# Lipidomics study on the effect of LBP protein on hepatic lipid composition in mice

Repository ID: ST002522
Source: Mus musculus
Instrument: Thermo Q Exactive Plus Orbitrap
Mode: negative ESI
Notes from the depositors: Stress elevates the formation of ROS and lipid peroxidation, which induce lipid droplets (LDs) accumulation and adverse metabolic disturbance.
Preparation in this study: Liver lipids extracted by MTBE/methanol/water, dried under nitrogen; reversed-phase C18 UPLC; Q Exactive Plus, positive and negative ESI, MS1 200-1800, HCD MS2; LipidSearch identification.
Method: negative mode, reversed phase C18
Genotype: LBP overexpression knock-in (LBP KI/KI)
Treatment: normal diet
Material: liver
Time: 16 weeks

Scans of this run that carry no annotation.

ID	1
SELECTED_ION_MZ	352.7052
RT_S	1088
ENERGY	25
| Mass | Intensity [%] |
| :-: | :-: |
| 352.7051 | 100 |
| 267.1469 | 2 |
| 213.9036 | 1 |
| 196.8240 | 1 |
| 170.1902 | 1 |
| 146.9368 | 2 |
| 126.9032 | 63 |
| 102.9472 | 2 |
| 80.0612 | 1 |
//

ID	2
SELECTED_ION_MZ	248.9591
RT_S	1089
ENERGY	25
| Mass | Intensity [%] |
| :-: | :-: |
| 230.7352 | 4 |
| 181.0463 | 3 |
| 158.9083 | 3 |
| 126.9033 | 5 |
| 115.9189 | 3 |
| 112.9838 | 100 |
| 110.9336 | 3 |
| 99.9242 | 4 |
//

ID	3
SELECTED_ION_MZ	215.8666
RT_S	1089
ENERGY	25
| Mass | Intensity [%] |
| :-: | :-: |
| 157.8612 | 100 |
| 144.0072 | 47 |
| 125.8714 | 79 |
//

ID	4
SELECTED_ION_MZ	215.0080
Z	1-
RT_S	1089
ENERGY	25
| Mass | Intensity [%] |
| :-: | :-: |
| 215.0561 | 1 |
| 215.0468 | 1 |
| 215.0079 | 100 |
| 214.9590 | 1 |
//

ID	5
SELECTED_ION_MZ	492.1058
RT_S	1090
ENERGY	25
| Mass | Intensity [%] |
| :-: | :-: |
| 492.1071 | 39 |
| 456.2010 | 7 |
| 456.1291 | 100 |
| 220.8512 | 21 |
| 166.9834 | 3 |
| 144.8860 | 4 |
//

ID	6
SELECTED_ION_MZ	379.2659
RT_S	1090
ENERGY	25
| Mass | Intensity [%] |
| :-: | :-: |
| 277.2924 | 10 |
| 252.7780 | 13 |
| 194.8909 | 10 |
| 184.8618 | 34 |
| 174.9541 | 100 |
| 126.9034 | 20 |
| 123.8453 | 10 |
| 77.0452 | 10 |
//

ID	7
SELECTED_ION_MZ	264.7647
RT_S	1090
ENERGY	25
| Mass | Intensity [%] |
| :-: | :-: |
| 264.7647 | 78 |
| 220.8119 | 6 |
| 217.1202 | 3 |
| 126.9032 | 100 |
| 97.8815 | 3 |
| 96.9582 | 26 |
//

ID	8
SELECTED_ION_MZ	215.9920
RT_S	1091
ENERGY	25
| Mass | Intensity [%] |
| :-: | :-: |
| 215.9915 | 100 |
| 157.8611 | 4 |
| 144.0069 | 2 |
| 125.8714 | 4 |
//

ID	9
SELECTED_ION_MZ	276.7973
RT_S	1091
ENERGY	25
| Mass | Intensity [%] |
| :-: | :-: |
| 276.7972 | 100 |
| 209.0771 | 1 |
| 126.9032 | 36 |
| 92.9262 | 2 |
//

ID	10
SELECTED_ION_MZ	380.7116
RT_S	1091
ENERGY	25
| Mass | Intensity [%] |
| :-: | :-: |
| 380.7112 | 60 |
| 126.9032 | 100 |
//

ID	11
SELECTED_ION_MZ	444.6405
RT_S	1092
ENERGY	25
| Mass | Intensity [%] |
| :-: | :-: |
| 444.6401 | 100 |
| 227.8318 | 1 |
| 126.9032 | 48 |
//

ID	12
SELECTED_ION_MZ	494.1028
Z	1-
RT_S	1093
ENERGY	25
| Mass | Intensity [%] |
| :-: | :-: |
| 494.1034 | 61 |
| 458.1263 | 100 |
| 456.1326 | 36 |
| 289.8881 | 6 |
| 268.0139 | 6 |
| 231.9299 | 6 |
| 222.8480 | 19 |
| 221.8987 | 6 |
| 220.8519 | 9 |
| 99.0501 | 6 |
//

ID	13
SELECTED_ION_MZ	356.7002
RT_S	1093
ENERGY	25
| Mass | Intensity [%] |
| :-: | :-: |
| 356.7003 | 100 |
| 310.9040 | 10 |
| 286.3246 | 3 |
| 147.0212 | 3 |
| 126.9033 | 66 |
| 110.9329 | 3 |
//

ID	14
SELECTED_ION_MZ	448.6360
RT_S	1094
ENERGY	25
| Mass | Intensity [%] |
| :-: | :-: |
| 448.6359 | 100 |
| 276.9806 | 3 |
| 225.9563 | 3 |
| 204.4013 | 3 |
| 175.2568 | 3 |
| 144.7401 | 3 |
| 126.9032 | 50 |
| 88.6177 | 3 |
| 82.7746 | 3 |
| 82.7579 | 3 |
//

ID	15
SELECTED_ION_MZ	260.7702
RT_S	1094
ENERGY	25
| Mass | Intensity [%] |
| :-: | :-: |
| 260.7702 | 76 |
| 247.9430 | 3 |
| 222.8414 | 4 |
| 208.1683 | 3 |
| 187.0951 | 25 |
| 126.9032 | 100 |
| 125.0954 | 10 |
| 89.0859 | 3 |
//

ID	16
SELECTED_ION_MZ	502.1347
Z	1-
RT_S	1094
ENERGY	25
| Mass | Intensity [%] |
| :-: | :-: |
| 456.1293 | 100 |
| 220.8505 | 23 |
| 168.0285 | 8 |
//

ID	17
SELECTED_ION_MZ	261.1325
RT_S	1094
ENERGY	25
| Mass | Intensity [%] |
| :-: | :-: |
| 261.1328 | 27 |
| 204.8377 | 2 |
| 187.0956 | 62 |
| 137.1788 | 2 |
| 126.9032 | 100 |
| 125.0953 | 27 |
| 110.9280 | 3 |
//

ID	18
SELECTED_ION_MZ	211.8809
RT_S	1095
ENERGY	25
| Mass | Intensity [%] |
| :-: | :-: |
| 211.8809 | 22 |
| 126.9032 | 100 |
//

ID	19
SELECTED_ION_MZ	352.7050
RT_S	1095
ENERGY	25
| Mass | Intensity [%] |
| :-: | :-: |
| 352.7051 | 100 |
| 146.9371 | 5 |
| 146.0176 | 2 |
| 126.9032 | 73 |
| 102.9466 | 3 |
//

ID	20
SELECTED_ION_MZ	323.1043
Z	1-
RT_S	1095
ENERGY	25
| Mass | Intensity [%] |
| :-: | :-: |
| 323.1042 | 8 |
| 279.1992 | 2 |
| 265.1461 | 100 |
| 254.9172 | 3 |
| 229.7439 | 3 |
| 186.8582 | 2 |
| 181.9951 | 2 |
| 126.9032 | 2 |
//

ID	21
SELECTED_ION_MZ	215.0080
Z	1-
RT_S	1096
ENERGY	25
| Mass | Intensity [%] |
| :-: | :-: |
| 215.0559 | 1 |
| 215.0079 | 100 |
| 214.9583 | 1 |
//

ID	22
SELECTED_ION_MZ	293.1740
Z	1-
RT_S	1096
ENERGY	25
| Mass | Intensity [%] |
| :-: | :-: |
| 293.1762 | 59 |
| 236.1035 | 100 |
| 229.1738 | 5 |
| 221.1530 | 71 |
| 220.1450 | 16 |
| 193.1581 | 6 |
| 144.8954 | 4 |
| 126.9035 | 9 |
//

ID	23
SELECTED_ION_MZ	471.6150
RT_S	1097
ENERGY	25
| Mass | Intensity [%] |
| :-: | :-: |
| 344.7110 | 100 |
| 344.6622 | 3 |
| 266.1483 | 3 |
| 255.2309 | 12 |
| 233.1022 | 6 |
| 215.0907 | 4 |
| 159.0642 | 7 |
| 126.9036 | 5 |
| 113.0226 | 5 |
| 97.0643 | 12 |
//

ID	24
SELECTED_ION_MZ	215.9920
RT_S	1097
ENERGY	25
| Mass | Intensity [%] |
| :-: | :-: |
| 215.9918 | 100 |
| 157.8612 | 5 |
| 144.0071 | 2 |
| 125.8713 | 5 |
//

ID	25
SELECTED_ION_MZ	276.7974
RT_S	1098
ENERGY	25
| Mass | Intensity [%] |
| :-: | :-: |
| 276.7973 | 100 |
| 126.9032 | 40 |
| 92.9262 | 1 |
//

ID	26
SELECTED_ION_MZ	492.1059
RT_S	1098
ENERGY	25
| Mass | Intensity [%] |
| :-: | :-: |
| 492.1063 | 40 |
| 480.6614 | 4 |
| 456.1301 | 100 |
| 454.1350 | 4 |
| 412.9693 | 3 |
| 350.0449 | 3 |
| 220.8512 | 23 |
| 189.1235 | 3 |
| 96.8935 | 3 |
//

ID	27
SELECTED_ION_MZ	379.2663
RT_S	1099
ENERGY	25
| Mass | Intensity [%] |
| :-: | :-: |
| 252.7767 | 24 |
| 213.9507 | 14 |
| 184.8626 | 42 |
| 174.9539 | 100 |
| 144.8806 | 15 |
| 126.9035 | 16 |
//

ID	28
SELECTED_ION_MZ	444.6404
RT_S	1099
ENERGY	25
| Mass | Intensity [%] |
| :-: | :-: |
| 281.8562 | 2 |
| 144.8820 | 2 |
| 126.9032 | 100 |
//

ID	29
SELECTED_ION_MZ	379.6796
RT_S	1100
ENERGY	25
| Mass | Intensity [%] |
| :-: | :-: |
| 379.6754 | 3 |
| 355.7878 | 2 |
| 252.7759 | 100 |
| 144.8808 | 2 |
| 126.9031 | 6 |
//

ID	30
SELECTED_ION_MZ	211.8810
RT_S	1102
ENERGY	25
| Mass | Intensity [%] |
| :-: | :-: |
| 211.8807 | 21 |
| 126.9032 | 100 |
//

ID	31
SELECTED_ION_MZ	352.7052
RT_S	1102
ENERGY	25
| Mass | Intensity [%] |
| :-: | :-: |
| 352.7051 | 100 |
| 218.8675 | 2 |
| 146.9369 | 6 |
| 126.9032 | 72 |
| 110.9352 | 2 |
| 110.9265 | 4 |
| 102.9473 | 2 |
//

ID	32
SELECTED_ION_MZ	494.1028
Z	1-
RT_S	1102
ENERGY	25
| Mass | Intensity [%] |
| :-: | :-: |
| 494.1020 | 60 |
| 458.1268 | 100 |
| 456.1291 | 43 |
| 222.8488 | 24 |
| 221.9009 | 5 |
| 220.8510 | 11 |
| 169.1423 | 4 |
| 110.9446 | 4 |
| 110.9218 | 5 |
| 99.0796 | 4 |
//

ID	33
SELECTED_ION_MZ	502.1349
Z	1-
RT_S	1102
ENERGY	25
| Mass | Intensity [%] |
| :-: | :-: |
| 456.1292 | 100 |
| 374.9477 | 7 |
| 271.8528 | 6 |
| 251.2006 | 6 |
| 220.8520 | 30 |
| 182.1009 | 6 |
| 129.1430 | 7 |
| 128.9819 | 6 |
| 76.9175 | 6 |
//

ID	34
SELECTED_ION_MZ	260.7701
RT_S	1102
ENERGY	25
| Mass | Intensity [%] |
| :-: | :-: |
| 260.7700 | 79 |
| 224.8387 | 3 |
| 210.9776 | 3 |
| 187.0956 | 22 |
| 126.9032 | 100 |
| 125.0951 | 13 |
//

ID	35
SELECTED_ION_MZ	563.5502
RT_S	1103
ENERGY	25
| Mass | Intensity [%] |
| :-: | :-: |
| 351.6539 | 100 |
| 298.0885 | 90 |
| 96.0733 | 96 |
| 94.0160 | 86 |
| 78.8782 | 79 |
//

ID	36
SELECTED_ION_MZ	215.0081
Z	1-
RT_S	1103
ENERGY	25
| Mass | Intensity [%] |
| :-: | :-: |
| 215.0558 | 1 |
| 215.0078 | 100 |
| 214.9580 | 1 |
//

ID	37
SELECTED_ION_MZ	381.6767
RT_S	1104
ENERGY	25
| Mass | Intensity [%] |
| :-: | :-: |
| 381.6750 | 6 |
| 323.1051 | 6 |
| 265.1446 | 7 |
| 254.7727 | 100 |
| 229.8870 | 8 |
| 126.9033 | 44 |
//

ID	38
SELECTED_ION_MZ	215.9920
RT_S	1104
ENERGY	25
| Mass | Intensity [%] |
| :-: | :-: |
| 215.9914 | 100 |
| 157.8612 | 4 |
| 144.0075 | 2 |
| 125.8715 | 4 |
//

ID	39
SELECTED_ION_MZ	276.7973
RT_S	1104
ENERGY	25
| Mass | Intensity [%] |
| :-: | :-: |
| 276.7972 | 100 |
| 126.9032 | 38 |
| 92.9262 | 1 |
//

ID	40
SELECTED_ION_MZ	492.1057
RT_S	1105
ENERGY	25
| Mass | Intensity [%] |
| :-: | :-: |
| 492.1060 | 46 |
| 456.1298 | 100 |
| 369.6669 | 3 |
| 274.3274 | 2 |
| 220.8509 | 20 |
| 202.8408 | 3 |
| 80.1063 | 2 |
//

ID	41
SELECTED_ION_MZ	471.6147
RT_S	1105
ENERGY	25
| Mass | Intensity [%] |
| :-: | :-: |
| 344.7609 | 3 |
| 344.7111 | 100 |
| 344.6628 | 4 |
| 255.2317 | 9 |
| 233.1001 | 5 |
| 215.0915 | 4 |
| 159.0641 | 4 |
| 126.9036 | 5 |
| 113.0230 | 4 |
| 97.0642 | 10 |
//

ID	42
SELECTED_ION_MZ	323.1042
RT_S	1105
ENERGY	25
| Mass | Intensity [%] |
| :-: | :-: |
| 323.1031 | 10 |
| 265.1790 | 3 |
| 265.1460 | 100 |
| 265.1131 | 3 |
| 264.8937 | 2 |
| 263.8866 | 2 |
| 209.2649 | 2 |
| 186.8583 | 3 |
| 126.9028 | 3 |
| 102.9551 | 2 |
//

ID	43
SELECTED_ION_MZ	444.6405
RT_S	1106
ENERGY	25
| Mass | Intensity [%] |
| :-: | :-: |
| 385.0329 | 3 |
| 231.0914 | 3 |
| 126.9032 | 100 |
//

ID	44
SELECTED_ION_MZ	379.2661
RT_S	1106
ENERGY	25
| Mass | Intensity [%] |
| :-: | :-: |
| 252.7751 | 39 |
| 191.1628 | 24 |
| 184.8613 | 67 |
| 174.9537 | 100 |
| 144.0921 | 21 |
| 126.9028 | 37 |
//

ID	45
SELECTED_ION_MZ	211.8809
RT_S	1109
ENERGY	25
| Mass | Intensity [%] |
| :-: | :-: |
| 211.8808 | 21 |
| 126.9032 | 100 |
//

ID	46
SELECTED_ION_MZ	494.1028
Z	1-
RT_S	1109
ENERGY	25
| Mass | Intensity [%] |
| :-: | :-: |
| 494.1024 | 60 |
| 458.1263 | 100 |
| 456.1292 | 44 |
| 310.1793 | 3 |
| 228.8856 | 6 |
| 222.8489 | 18 |
| 221.9008 | 5 |
| 220.8506 | 8 |
//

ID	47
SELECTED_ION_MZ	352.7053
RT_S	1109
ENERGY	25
| Mass | Intensity [%] |
| :-: | :-: |
| 352.7052 | 100 |
| 326.7132 | 2 |
| 218.8678 | 5 |
| 146.9367 | 6 |
| 126.9032 | 73 |
| 105.9076 | 2 |
| 102.9472 | 3 |
//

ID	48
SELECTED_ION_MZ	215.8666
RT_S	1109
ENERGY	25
| Mass | Intensity [%] |
| :-: | :-: |
| 157.8613 | 100 |
| 144.0072 | 39 |
| 125.8714 | 80 |
//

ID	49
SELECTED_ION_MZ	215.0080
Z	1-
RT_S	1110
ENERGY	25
| Mass | Intensity [%] |
| :-: | :-: |
| 215.0079 | 100 |
| 214.9584 | 1 |
//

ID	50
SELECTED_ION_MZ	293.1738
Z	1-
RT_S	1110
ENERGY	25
| Mass | Intensity [%] |
| :-: | :-: |
| 293.1762 | 57 |
| 249.1842 | 4 |
| 236.1036 | 100 |
| 221.1779 | 4 |
| 221.1529 | 76 |
| 220.1452 | 19 |
| 193.1587 | 5 |
| 157.0107 | 3 |
| 156.8939 | 3 |
| 126.9035 | 9 |
//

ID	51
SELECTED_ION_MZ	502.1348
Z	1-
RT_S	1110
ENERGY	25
| Mass | Intensity [%] |
| :-: | :-: |
| 456.1295 | 100 |
| 228.8446 | 5 |
| 228.8229 | 5 |
| 220.8512 | 22 |
| 192.2128 | 5 |
//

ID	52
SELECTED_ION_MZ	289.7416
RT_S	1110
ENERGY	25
| Mass | Intensity [%] |
| :-: | :-: |
| 289.7421 | 4 |
| 227.0463 | 4 |
| 221.9001 | 3 |
| 181.8952 | 3 |
| 177.9115 | 10 |
| 176.9055 | 2 |
| 162.8372 | 100 |
| 98.1088 | 2 |
//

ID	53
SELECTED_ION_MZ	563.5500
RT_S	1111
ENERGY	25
| Mass | Intensity [%] |
| :-: | :-: |
| 375.0616 | 100 |
| 283.0596 | 95 |
| 271.8339 | 88 |
| 124.0269 | 88 |
//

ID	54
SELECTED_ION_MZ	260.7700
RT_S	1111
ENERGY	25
| Mass | Intensity [%] |
| :-: | :-: |
| 260.7699 | 92 |
| 222.8392 | 4 |
| 200.0440 | 3 |
| 187.0957 | 27 |
| 126.9031 | 100 |
| 125.0956 | 9 |
//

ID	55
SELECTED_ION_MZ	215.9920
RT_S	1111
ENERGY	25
| Mass | Intensity [%] |
| :-: | :-: |
| 215.9920 | 100 |
| 157.8613 | 5 |
| 144.0071 | 2 |
| 125.8714 | 5 |
//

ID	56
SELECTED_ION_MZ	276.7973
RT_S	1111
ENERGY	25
| Mass | Intensity [%] |
| :-: | :-: |
| 276.7972 | 100 |
| 126.9032 | 38 |
| 92.9264 | 1 |
//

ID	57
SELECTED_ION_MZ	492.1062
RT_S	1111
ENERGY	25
| Mass | Intensity [%] |
| :-: | :-: |
| 492.1057 | 46 |
| 468.8186 | 2 |
| 456.1295 | 100 |
| 372.0249 | 2 |
| 220.8516 | 28 |
| 202.8445 | 2 |
| 184.0233 | 2 |
| 144.8805 | 3 |
//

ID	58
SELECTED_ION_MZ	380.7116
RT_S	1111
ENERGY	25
| Mass | Intensity [%] |
| :-: | :-: |
| 380.7116 | 66 |
| 301.5502 | 3 |
| 298.5035 | 3 |
| 229.1797 | 4 |
| 126.9032 | 100 |
| 98.7713 | 2 |
| 93.6903 | 2 |
//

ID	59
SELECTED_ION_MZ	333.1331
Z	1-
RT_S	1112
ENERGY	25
| Mass | Intensity [%] |
| :-: | :-: |
| 265.1789 | 3 |
| 265.1460 | 100 |
| 265.1121 | 2 |
| 168.0949 | 2 |
| 144.8832 | 2 |
| 126.9030 | 3 |
//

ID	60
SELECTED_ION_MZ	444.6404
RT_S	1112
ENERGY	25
| Mass | Intensity [%] |
| :-: | :-: |
| 231.0729 | 4 |
| 130.8445 | 2 |
| 126.9031 | 100 |
| 120.0089 | 3 |
| 113.0499 | 3 |
| 113.0224 | 4 |
//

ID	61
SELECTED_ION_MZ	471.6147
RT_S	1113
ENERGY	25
| Mass | Intensity [%] |
| :-: | :-: |
| 440.2364 | 1 |
| 433.1052 | 1 |
| 344.7110 | 100 |
| 255.2309 | 7 |
| 233.1012 | 5 |
| 215.0913 | 2 |
| 159.0649 | 2 |
| 126.9037 | 4 |
| 110.9434 | 1 |
| 97.0640 | 6 |
//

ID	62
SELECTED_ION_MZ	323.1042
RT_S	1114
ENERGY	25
| Mass | Intensity [%] |
| :-: | :-: |
| 323.1053 | 8 |
| 265.1458 | 100 |
| 263.8875 | 2 |
| 256.2761 | 2 |
| 229.9557 | 3 |
| 197.2278 | 2 |
| 186.9283 | 3 |
| 186.8584 | 3 |
| 168.0545 | 2 |
| 126.9028 | 3 |
//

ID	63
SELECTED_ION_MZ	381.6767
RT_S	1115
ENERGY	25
| Mass | Intensity [%] |
| :-: | :-: |
| 381.6777 | 7 |
| 323.1035 | 3 |
| 265.1473 | 4 |
| 254.7729 | 100 |
| 126.9032 | 22 |
| 92.9258 | 3 |
//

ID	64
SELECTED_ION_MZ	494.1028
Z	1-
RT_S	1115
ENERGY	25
| Mass | Intensity [%] |
| :-: | :-: |
| 494.1026 | 68 |
| 458.1263 | 100 |
| 456.1292 | 39 |
| 434.7793 | 3 |
| 358.0540 | 3 |
| 231.9625 | 4 |
| 222.8486 | 21 |
| 221.9022 | 5 |
| 220.8509 | 16 |
| 208.0186 | 3 |
//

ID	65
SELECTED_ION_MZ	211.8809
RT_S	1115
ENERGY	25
| Mass | Intensity [%] |
| :-: | :-: |
| 211.8809 | 22 |
| 126.9032 | 100 |
//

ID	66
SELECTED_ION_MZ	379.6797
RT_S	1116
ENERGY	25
| Mass | Intensity [%] |
| :-: | :-: |
| 379.6765 | 3 |
| 311.1651 | 2 |
| 252.7760 | 100 |
| 228.8842 | 3 |
| 126.9034 | 10 |
| 103.1103 | 2 |
//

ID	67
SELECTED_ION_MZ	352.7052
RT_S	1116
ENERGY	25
| Mass | Intensity [%] |
| :-: | :-: |
| 352.7051 | 100 |
| 218.8669 | 5 |
| 213.1668 | 3 |
| 209.2513 | 2 |
| 190.9254 | 3 |
| 146.9368 | 9 |
| 126.9032 | 74 |
| 109.9070 | 2 |
| 102.9463 | 3 |
//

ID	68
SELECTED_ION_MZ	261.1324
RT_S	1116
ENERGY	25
| Mass | Intensity [%] |
| :-: | :-: |
| 261.1324 | 39 |
| 187.0956 | 71 |
| 126.9032 | 100 |
| 125.0956 | 30 |
| 85.9823 | 3 |
| 79.8959 | 3 |
//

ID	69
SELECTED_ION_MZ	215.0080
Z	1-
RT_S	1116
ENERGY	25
| Mass | Intensity [%] |
| :-: | :-: |
| 215.0078 | 100 |
| 214.9580 | 1 |
//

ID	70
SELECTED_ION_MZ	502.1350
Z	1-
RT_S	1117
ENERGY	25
| Mass | Intensity [%] |
| :-: | :-: |
| 474.1566 | 5 |
| 456.1297 | 100 |
| 288.8335 | 4 |
| 220.8515 | 21 |
| 96.0051 | 5 |
| 91.9292 | 4 |
| 83.0185 | 4 |
//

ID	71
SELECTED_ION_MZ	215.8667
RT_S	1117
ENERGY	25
| Mass | Intensity [%] |
| :-: | :-: |
| 157.8612 | 100 |
| 144.0072 | 32 |
| 125.8714 | 77 |
//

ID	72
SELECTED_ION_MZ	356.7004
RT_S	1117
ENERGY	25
| Mass | Intensity [%] |
| :-: | :-: |
| 356.7001 | 100 |
| 332.9088 | 4 |
| 310.9031 | 15 |
| 144.8821 | 5 |
| 126.9034 | 72 |
| 76.0112 | 4 |
//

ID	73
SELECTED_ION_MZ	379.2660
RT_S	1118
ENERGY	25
| Mass | Intensity [%] |
| :-: | :-: |
| 252.7758 | 73 |
| 184.8610 | 68 |
| 174.9543 | 100 |
| 126.9033 | 22 |
//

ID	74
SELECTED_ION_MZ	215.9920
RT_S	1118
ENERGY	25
| Mass | Intensity [%] |
| :-: | :-: |
| 215.9920 | 100 |
| 157.8612 | 5 |
| 144.0070 | 2 |
| 125.8714 | 5 |
//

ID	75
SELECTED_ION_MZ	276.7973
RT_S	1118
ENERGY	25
| Mass | Intensity [%] |
| :-: | :-: |
| 276.7971 | 100 |
| 209.0767 | 1 |
| 126.9031 | 40 |
| 92.9263 | 1 |
//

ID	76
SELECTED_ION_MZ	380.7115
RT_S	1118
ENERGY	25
| Mass | Intensity [%] |
| :-: | :-: |
| 380.7115 | 52 |
| 184.8613 | 2 |
| 126.9032 | 100 |
//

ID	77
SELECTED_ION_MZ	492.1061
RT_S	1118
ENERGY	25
| Mass | Intensity [%] |
| :-: | :-: |
| 492.1050 | 51 |
| 474.5818 | 2 |
| 456.1296 | 100 |
| 382.9095 | 2 |
| 291.8257 | 2 |
| 229.9346 | 3 |
| 229.9123 | 3 |
| 226.0813 | 2 |
| 220.8510 | 24 |
| 169.2143 | 2 |
//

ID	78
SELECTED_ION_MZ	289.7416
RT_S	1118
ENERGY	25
| Mass | Intensity [%] |
| :-: | :-: |
| 289.7427 | 4 |
| 269.0401 | 2 |
| 221.9008 | 5 |
| 215.1276 | 4 |
| 204.0783 | 2 |
| 181.8954 | 2 |
| 177.9109 | 12 |
| 162.8372 | 100 |
| 158.8805 | 2 |
| 144.8907 | 2 |
//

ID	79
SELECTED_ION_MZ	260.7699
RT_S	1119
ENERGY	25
| Mass | Intensity [%] |
| :-: | :-: |
| 260.7699 | 82 |
| 187.0957 | 31 |
| 126.9032 | 100 |
| 125.0953 | 11 |
//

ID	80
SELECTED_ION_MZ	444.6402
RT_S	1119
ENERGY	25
| Mass | Intensity [%] |
| :-: | :-: |
| 254.0972 | 4 |
| 231.0860 | 5 |
| 208.9190 | 4 |
| 160.8393 | 4 |
| 126.9032 | 100 |
| 110.9322 | 4 |
//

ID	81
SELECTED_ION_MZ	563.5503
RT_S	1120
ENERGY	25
| Mass | Intensity [%] |
| :-: | :-: |
| 563.5488 | 89 |
| 436.7148 | 100 |
| 373.3575 | 54 |
| 337.8516 | 56 |
| 159.0131 | 67 |
//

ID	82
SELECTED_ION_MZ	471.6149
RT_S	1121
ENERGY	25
| Mass | Intensity [%] |
| :-: | :-: |
| 344.7600 | 2 |
| 344.7110 | 100 |
| 344.6615 | 3 |
| 265.1470 | 2 |
| 255.2324 | 7 |
| 233.1010 | 4 |
| 215.0904 | 3 |
| 159.0645 | 4 |
| 126.9033 | 4 |
| 97.0641 | 7 |
//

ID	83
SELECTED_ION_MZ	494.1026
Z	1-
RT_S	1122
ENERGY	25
| Mass | Intensity [%] |
| :-: | :-: |
| 494.1028 | 71 |
| 458.1270 | 100 |
| 456.1298 | 48 |
| 382.2331 | 3 |
| 340.1880 | 3 |
| 222.8482 | 21 |
| 221.9018 | 4 |
| 220.8520 | 9 |
| 219.8609 | 4 |
| 204.8381 | 3 |
//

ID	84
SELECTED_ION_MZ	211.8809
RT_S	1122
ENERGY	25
| Mass | Intensity [%] |
| :-: | :-: |
| 211.8807 | 22 |
| 129.8664 | 1 |
| 126.9032 | 100 |
//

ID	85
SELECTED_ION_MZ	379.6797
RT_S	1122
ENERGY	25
| Mass | Intensity [%] |
| :-: | :-: |
| 379.6790 | 5 |
| 301.0855 | 2 |
| 252.7999 | 2 |
| 252.7758 | 100 |
| 228.8941 | 3 |
| 208.2600 | 2 |
| 126.9036 | 8 |
| 116.1359 | 1 |
//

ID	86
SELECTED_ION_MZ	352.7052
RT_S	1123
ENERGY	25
| Mass | Intensity [%] |
| :-: | :-: |
| 352.7050 | 100 |
| 222.8827 | 2 |
| 218.8664 | 2 |
| 146.9367 | 5 |
| 126.9032 | 70 |
| 107.8609 | 2 |
| 75.0293 | 2 |
//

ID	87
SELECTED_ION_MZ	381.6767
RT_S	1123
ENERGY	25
| Mass | Intensity [%] |
| :-: | :-: |
| 381.6756 | 4 |
| 265.1441 | 3 |
| 254.7729 | 100 |
| 229.9666 | 4 |
| 212.1235 | 3 |
| 194.8911 | 2 |
| 148.0168 | 2 |
| 126.9129 | 4 |
| 126.9033 | 22 |
| 94.1200 | 2 |
//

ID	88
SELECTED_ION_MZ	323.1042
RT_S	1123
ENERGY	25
| Mass | Intensity [%] |
| :-: | :-: |
| 323.1042 | 9 |
| 265.1461 | 100 |
| 223.8088 | 2 |
| 126.9029 | 4 |
//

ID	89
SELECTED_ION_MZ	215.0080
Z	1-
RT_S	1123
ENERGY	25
| Mass | Intensity [%] |
| :-: | :-: |
| 215.0571 | 1 |
| 215.0468 | 1 |
| 215.0079 | 100 |
| 214.9689 | 1 |
| 214.9593 | 1 |
//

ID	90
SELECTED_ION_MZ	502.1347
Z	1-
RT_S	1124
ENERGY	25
| Mass | Intensity [%] |
| :-: | :-: |
| 456.1289 | 100 |
| 271.3225 | 6 |
| 220.8505 | 23 |
| 198.8132 | 5 |
| 197.2120 | 5 |
| 175.8411 | 4 |
| 170.7874 | 5 |
| 168.0423 | 4 |
| 84.9407 | 4 |
//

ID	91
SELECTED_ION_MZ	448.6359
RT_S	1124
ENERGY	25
| Mass | Intensity [%] |
| :-: | :-: |
| 448.6364 | 100 |
| 301.5437 | 4 |
| 290.2169 | 5 |
| 220.2047 | 4 |
| 201.4954 | 4 |
| 126.9032 | 52 |
| 86.1677 | 4 |
//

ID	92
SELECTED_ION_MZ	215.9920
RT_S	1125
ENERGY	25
| Mass | Intensity [%] |
| :-: | :-: |
| 215.9921 | 100 |
| 157.8613 | 6 |
| 144.0071 | 2 |
| 125.8714 | 5 |
//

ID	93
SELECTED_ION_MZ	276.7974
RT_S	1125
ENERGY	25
| Mass | Intensity [%] |
| :-: | :-: |
| 276.7973 | 100 |
| 126.9032 | 39 |
| 92.9261 | 1 |
//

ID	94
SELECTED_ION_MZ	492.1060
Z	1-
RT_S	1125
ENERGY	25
| Mass | Intensity [%] |
| :-: | :-: |
| 492.1053 | 43 |
| 456.1294 | 100 |
| 255.2323 | 2 |
| 220.8510 | 18 |
| 217.8638 | 2 |
| 205.1803 | 2 |
| 168.0508 | 2 |
| 126.9039 | 2 |
| 77.9492 | 2 |
//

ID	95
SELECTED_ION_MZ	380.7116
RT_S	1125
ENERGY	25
| Mass | Intensity [%] |
| :-: | :-: |
| 380.7118 | 64 |
| 253.7766 | 2 |
| 220.0786 | 1 |
| 184.8620 | 2 |
| 126.9032 | 100 |
//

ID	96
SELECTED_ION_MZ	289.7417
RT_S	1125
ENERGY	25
| Mass | Intensity [%] |
| :-: | :-: |
| 289.7412 | 3 |
| 279.2944 | 2 |
| 276.2389 | 1 |
| 221.9010 | 4 |
| 187.0958 | 2 |
| 177.9115 | 10 |
| 162.8372 | 100 |
| 96.0570 | 2 |
//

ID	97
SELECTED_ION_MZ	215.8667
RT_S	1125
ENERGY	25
| Mass | Intensity [%] |
| :-: | :-: |
| 157.8613 | 100 |
| 144.0072 | 30 |
| 125.8714 | 79 |
//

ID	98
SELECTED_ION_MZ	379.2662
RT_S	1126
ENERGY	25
| Mass | Intensity [%] |
| :-: | :-: |
| 311.1649 | 13 |
| 252.7764 | 100 |
| 184.8616 | 38 |
| 174.9541 | 56 |
| 126.9032 | 23 |
| 110.9339 | 16 |
//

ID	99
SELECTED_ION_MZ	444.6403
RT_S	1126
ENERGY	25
| Mass | Intensity [%] |
| :-: | :-: |
| 231.0784 | 4 |
| 214.8673 | 3 |
| 197.2172 | 3 |
| 160.8403 | 5 |
| 127.0934 | 4 |
| 126.9031 | 100 |
| 113.0223 | 5 |
| 80.0634 | 3 |
//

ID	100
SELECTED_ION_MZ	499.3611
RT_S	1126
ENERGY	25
| Mass | Intensity [%] |
| :-: | :-: |
| 499.3640 | 54 |
| 461.1299 | 10 |
| 261.1327 | 59 |
| 255.2308 | 100 |
| 243.1213 | 37 |
| 217.1618 | 8 |
| 188.2274 | 6 |
| 187.0954 | 50 |
| 126.9032 | 19 |
| 125.0953 | 92 |
//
